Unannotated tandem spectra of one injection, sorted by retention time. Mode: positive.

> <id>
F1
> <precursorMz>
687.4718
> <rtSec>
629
#mz	Rel. Int.
687.4734	999
679.4605	340
389.2545	280
447.2934	279
505.3391	268
621.4168	187
563.3822	173
175.1326	144
564.3802	139
409.2635	136
467.3086	127
117.0926	122
525.8582	113
438.2868	112

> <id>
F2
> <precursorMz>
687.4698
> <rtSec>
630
#mz	Rel. Int.
687.4705	999
447.2921	449
505.3370	416
679.4658	231
621.4185	230
496.3269	211
438.2905	206
409.2656	182
175.1329	167
563.3759	162
331.2083	148
525.3508	145
448.2997	135
389.2499	118

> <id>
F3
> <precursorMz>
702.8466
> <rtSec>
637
#mz	Rel. Int.
447.2952	999
389.2481	574
505.3377	528
679.4561	496
438.2897	463
563.3799	417
622.4196	287
621.4228	279
351.2234	249
409.2664	229
467.3108	227
496.3218	224
525.3562	212
680.4570	207

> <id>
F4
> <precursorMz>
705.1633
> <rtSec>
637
#mz	Rel. Int.
447.2933	999
563.3806	971
679.4641	944
621.4243	803
389.2521	693
505.3367	635
525.3517	469
380.2468	410
448.2969	397
496.8271	394
467.8101	357
331.2103	352
233.1749	334
680.4653	323

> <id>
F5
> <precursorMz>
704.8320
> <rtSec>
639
#mz	Rel. Int.
505.3332	999
679.4615	992
389.2527	884
447.2960	799
563.3776	742
438.2896	644
680.4694	594
467.3157	541
621.4171	501
496.3264	405
175.1375	325
603.4131	313
525.3556	311
117.0920	291

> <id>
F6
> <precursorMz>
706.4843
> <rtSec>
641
#mz	Rel. Int.
706.4835	999
447.2920	203
389.2513	174
679.4666	153
505.3364	149
621.4235	132
525.3506	121
467.8151	112
380.2437	99
467.3087	95
438.2896	94
409.2680	91
563.3785	85
680.4712	83

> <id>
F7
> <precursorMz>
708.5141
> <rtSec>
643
#mz	Rel. Int.
706.4854	999
706.8204	530
706.1548	526
663.4540	298
551.3293	296
495.2692	291
607.3914	283
552.3330	159
664.4578	153
608.3944	109
439.2041	69
680.4654	60
553.3331	60
117.0900	50

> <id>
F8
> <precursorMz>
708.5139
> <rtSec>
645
#mz	Rel. Int.
495.2670	999
551.3306	868
607.3932	790
663.4566	400
552.3341	345
608.3976	303
706.4843	303
496.2699	280
664.4595	228
706.1526	226
439.2048	195
706.8191	189
609.4000	79
553.3365	68

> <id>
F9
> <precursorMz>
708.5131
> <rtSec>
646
#mz	Rel. Int.
495.2669	999
551.3322	963
607.3935	909
663.4588	569
706.4839	342
664.4595	335
608.3960	318
552.3307	280
496.2701	270
706.8179	215
706.1483	165
439.2054	124
609.4053	95
553.3401	62

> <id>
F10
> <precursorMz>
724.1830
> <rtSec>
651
#mz	Rel. Int.
447.2956	999
679.4641	981
563.3824	910
621.4213	829
505.3349	828
233.1761	733
175.1347	704
467.3099	648
389.2516	643
438.2880	608
438.7974	467
380.2455	405
331.2090	343
409.2676	340

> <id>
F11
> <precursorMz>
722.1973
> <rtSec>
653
#mz	Rel. Int.
447.2929	999
621.4166	840
679.4652	767
117.0921	471
389.2524	460
505.3358	435
563.3723	374
371.2406	339
506.3460	311
175.1355	308
233.1763	280
291.2164	277
409.2670	271
467.3133	233

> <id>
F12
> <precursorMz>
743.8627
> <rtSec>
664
#mz	Rel. Int.
447.2982	999
737.4999	996
679.4647	883
505.3292	831
621.4102	753
389.2505	622
583.3889	540
563.3740	505
409.2634	498
313.2003	466
467.3101	449
175.1306	388
564.3761	388
157.1229	371

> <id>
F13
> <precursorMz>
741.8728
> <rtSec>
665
#mz	Rel. Int.
737.5048	999
175.1317	647
679.4625	626
621.4252	568
117.0910	525
389.2593	490
563.3748	488
447.2976	468
409.2684	403
505.3436	403
233.1752	374
467.3055	373
438.2900	364
291.2148	316

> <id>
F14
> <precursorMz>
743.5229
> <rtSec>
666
#mz	Rel. Int.
175.1320	999
447.2966	939
389.2496	919
505.3391	817
737.5054	611
563.3818	605
621.4274	584
467.3103	546
496.8359	500
583.3858	492
233.1738	466
115.0738	464
371.2445	438
438.7957	431

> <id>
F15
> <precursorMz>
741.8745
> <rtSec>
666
#mz	Rel. Int.
679.4633	999
447.2964	946
621.4279	879
175.1350	857
737.5012	841
563.3795	809
389.2471	772
117.0914	745
505.3373	562
233.1769	528
525.3508	448
583.3980	426
467.3106	403
738.5097	348

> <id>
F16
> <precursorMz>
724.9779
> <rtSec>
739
#mz	Rel. Int.
701.9615	999
703.9582	407
683.9526	223
711.9595	149
582.0168	136
702.9636	122
681.9524	119
685.9537	69
663.9473	61
713.9539	57
602.0274	52
724.9721	50
684.9560	48
704.9586	42

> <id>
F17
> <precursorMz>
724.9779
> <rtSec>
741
#mz	Rel. Int.
701.9609	999
703.9600	393
683.9531	253
681.9537	119
711.9622	111
702.9678	96
582.0170	77
685.9480	72
602.0172	68
704.9495	51
713.9483	50
684.9556	45
663.9611	42
695.9747	36

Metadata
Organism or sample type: Mus musculus
Instrument: impact
Study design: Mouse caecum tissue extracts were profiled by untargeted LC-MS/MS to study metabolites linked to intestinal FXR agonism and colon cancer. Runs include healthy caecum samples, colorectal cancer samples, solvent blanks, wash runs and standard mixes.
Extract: methanol-water (1:1)
Method: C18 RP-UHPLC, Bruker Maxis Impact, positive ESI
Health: healthy
Material: caecum tissue
Data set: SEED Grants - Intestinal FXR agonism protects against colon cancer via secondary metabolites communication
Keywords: SEED Grants, Mouse, GNPS, Metabolomics
